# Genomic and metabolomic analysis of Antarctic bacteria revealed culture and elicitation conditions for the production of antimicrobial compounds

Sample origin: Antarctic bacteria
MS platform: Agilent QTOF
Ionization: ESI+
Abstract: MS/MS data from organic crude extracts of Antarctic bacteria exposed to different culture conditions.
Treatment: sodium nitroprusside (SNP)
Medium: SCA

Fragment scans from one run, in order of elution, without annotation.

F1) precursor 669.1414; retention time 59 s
strong (>30%): 533.1278 669.1427
medium (5-30%): 112.0836 515.1163 516.0969 534.1276
weak (<5%): 93.0618 304.6740 369.1007 419.1549

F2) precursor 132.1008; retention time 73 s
strong (>30%): 58.0668 59.0735 60.0815 132.1041
medium (5-30%): 73.0303 75.0318 79.0561 90.0124 105.0712 107.0509

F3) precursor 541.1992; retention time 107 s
strong (>30%): 541.1995
medium (5-30%): 160.0340 498.0667
weak (<5%): 140.0681

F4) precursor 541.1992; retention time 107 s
strong (>30%): 68.0492 219.9493 279.1551 410.4387 411.1716 422.1392 541.2067
medium (5-30%): 343.1903 409.1741 440.3611

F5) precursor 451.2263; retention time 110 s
strong (>30%): 232.1100 262.2103 351.1496 359.0858

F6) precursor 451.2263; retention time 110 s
strong (>30%): 208.1103 224.1607 395.1901 416.2335
medium (5-30%): 294.1687 434.5171

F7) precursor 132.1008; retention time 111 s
strong (>30%): 58.0708 59.0797 60.0865 73.0340
medium (5-30%): 61.0871 77.0458 91.0580 107.0571 117.0754
weak (<5%): 55.0586

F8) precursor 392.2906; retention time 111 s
strong (>30%): 59.0548 87.0523 98.1039 349.2821 366.0046 377.2715 379.2928
medium (5-30%): 70.0619 81.0382 130.0907

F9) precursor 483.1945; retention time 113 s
strong (>30%): 483.1961
medium (5-30%): 97.1011
weak (<5%): 311.0618 422.9901

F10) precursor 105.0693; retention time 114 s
strong (>30%): 77.0372 105.0674
medium (5-30%): 79.0518 103.0503
weak (<5%): 51.0187 56.9367 77.0641 78.0364 79.9361 80.0555

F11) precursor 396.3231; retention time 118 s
strong (>30%): 120.0534 338.1326 368.9455 394.3936

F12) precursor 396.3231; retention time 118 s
strong (>30%): 98.0850
medium (5-30%): 67.0493 70.0571 81.0554 146.0914 157.0060 161.0812 234.2061 269.1735 381.2860

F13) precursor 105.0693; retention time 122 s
strong (>30%): 77.0290
medium (5-30%): 78.0295 79.0471 80.0462 103.0436
weak (<5%): 55.0099 74.9103 91.0414 100.9234

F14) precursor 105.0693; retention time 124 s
strong (>30%): 105.0658
medium (5-30%): 52.0233 77.0346 79.0505 80.0475 102.0407 103.0516
weak (<5%): 51.9843 70.0602 102.9464

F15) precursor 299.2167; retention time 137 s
strong (>30%): 299.2164
medium (5-30%): 73.0462 123.1208 165.1145 173.1322 217.1419 273.1771 284.0794
weak (<5%): 193.9605 201.1677

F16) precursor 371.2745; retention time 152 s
strong (>30%): 105.0731 266.9980 357.0614
medium (5-30%): 67.0199 288.6996 297.1741 355.0719

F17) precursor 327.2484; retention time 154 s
strong (>30%): 327.2507
medium (5-30%): 176.1252 269.2667 282.2745

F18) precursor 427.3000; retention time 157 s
strong (>30%): 427.3030

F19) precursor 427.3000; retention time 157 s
strong (>30%): 427.3035

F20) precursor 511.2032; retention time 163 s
strong (>30%): 511.2051
medium (5-30%): 59.0500 117.0879 118.1004 189.0858 225.1794 229.2183 298.0076 495.3389 496.3781

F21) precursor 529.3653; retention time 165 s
strong (>30%): 529.3687
medium (5-30%): 123.1134 133.0849 215.1748 218.1357 400.2013 521.3795 522.3571 522.8464
weak (<5%): 496.3471

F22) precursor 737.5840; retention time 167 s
strong (>30%): 737.5901
weak (<5%): 109.0259 668.0990 675.4930 721.4816

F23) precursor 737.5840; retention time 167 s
strong (>30%): 737.5882
weak (<5%): 59.0468 97.0252 111.1159 154.0790 184.0736 314.2237 418.2934 523.1863 679.4030

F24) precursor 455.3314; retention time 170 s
strong (>30%): 157.9950

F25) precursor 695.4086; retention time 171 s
strong (>30%): 695.4084
medium (5-30%): 69.0362 127.0352 145.0459 373.2539 517.5294
weak (<5%): 183.1787 435.4057 625.5638 632.5547

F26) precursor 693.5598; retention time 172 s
strong (>30%): 693.5648
weak (<5%): 97.0999 145.0491 295.1000 357.8125 373.2490 533.5251 631.5657 649.4692 679.5748

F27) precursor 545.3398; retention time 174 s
strong (>30%): 545.3427
weak (<5%): 71.0835 119.0818 209.1963 389.2167 463.3421 484.2873 527.3326 527.4297 542.3630

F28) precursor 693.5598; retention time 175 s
strong (>30%): 693.5648
weak (<5%): 85.1045 97.0280 145.0477 387.2708 388.2466 465.4673 517.5344 679.5887 691.0320

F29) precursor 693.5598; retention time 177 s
strong (>30%): 693.5642
weak (<5%): 71.0834 97.0232 127.0374 163.0569 535.5376

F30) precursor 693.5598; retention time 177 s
strong (>30%): 693.5655
weak (<5%): 69.0337 97.0324 109.0275 127.0380 145.0535 211.2065 307.2269 535.5368 544.8311
